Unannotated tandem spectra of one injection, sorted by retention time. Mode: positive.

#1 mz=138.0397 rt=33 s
56.965	41
60.958	2
67.054	2
81.070	2
84.960	100
90.948	2
97.991	6
100.024	2
102.970	13
103.024	3
109.065	2
115.011	2
115.024	13
120.032	1
120.981	5
121.028	2
128.951	2
133.035	37

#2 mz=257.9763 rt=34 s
84.960	15
93.934	2
102.970	2
120.987	12
122.924	77
215.893	2
216.951	54
234.961	100
248.131	2

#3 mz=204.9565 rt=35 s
90.977	60
163.027	3
186.912	100

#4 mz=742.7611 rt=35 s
80.948	16
82.945	6
90.977	11
96.922	36
98.919	19
112.896	100
114.893	31
122.924	7
158.964	7
208.891	5
216.923	34
218.920	18
222.866	7
226.951	15
232.896	14
234.894	7
302.828	7
318.803	7

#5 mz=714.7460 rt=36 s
80.948	25
82.945	12
90.977	11
96.922	41
98.919	15
112.896	100
114.893	47
122.925	7
198.862	7
206.894	12
208.891	16
216.923	25
218.919	14
232.896	9
256.820	12
258.818	8
266.849	12
318.803	11

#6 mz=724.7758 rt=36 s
80.948	5
96.922	28
98.919	9
112.896	100
114.893	37
116.891	3
216.923	3
222.868	3
232.896	2
238.841	3
256.820	3
260.845	2
272.794	4
286.771	6
288.768	7
302.829	3
318.803	5
320.801	4

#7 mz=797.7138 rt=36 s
80.948	9
96.922	54
98.919	18
112.896	100
114.893	39
116.891	4
212.840	4
214.836	3
254.823	7
256.820	7
258.817	3
270.796	7
272.795	9
274.791	4
286.771	3
288.768	4
304.743	3
318.803	3

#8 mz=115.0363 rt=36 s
58.066	6
87.091	5
96.956	4
115.037	100

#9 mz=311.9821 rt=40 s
164.930	100
192.024	5
213.001	80
214.004	37
231.012	5
271.262	3

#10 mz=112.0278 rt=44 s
56.965	14
57.034	6
62.002	2
66.005	2
68.050	1
69.034	1
70.029	3
70.065	1
74.975	2
75.010	18
75.044	2
84.015	100
90.015	6
93.020	76
96.008	2
99.020	3
102.025	1
112.028	2

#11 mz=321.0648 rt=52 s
131.002	1
149.012	5
154.941	2
154.982	3
164.985	2
172.952	4
172.992	1
199.008	14
211.008	11
223.012	3
228.022	3
228.980	59
229.018	100
241.022	2
246.981	38
247.030	4
264.990	1

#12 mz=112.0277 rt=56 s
56.965	15
57.034	5
62.002	1
70.029	6
74.975	2
75.010	17
75.044	2
84.015	100
90.015	7
93.020	75
95.024	2
96.008	3
99.020	4
102.025	1
112.028	2

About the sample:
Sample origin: Hylobates lar
Acquired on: Q Exactive
Extract: 50% methanol
Method: LC-MS/MS, Q Exactive, DDA
Material: feces
Data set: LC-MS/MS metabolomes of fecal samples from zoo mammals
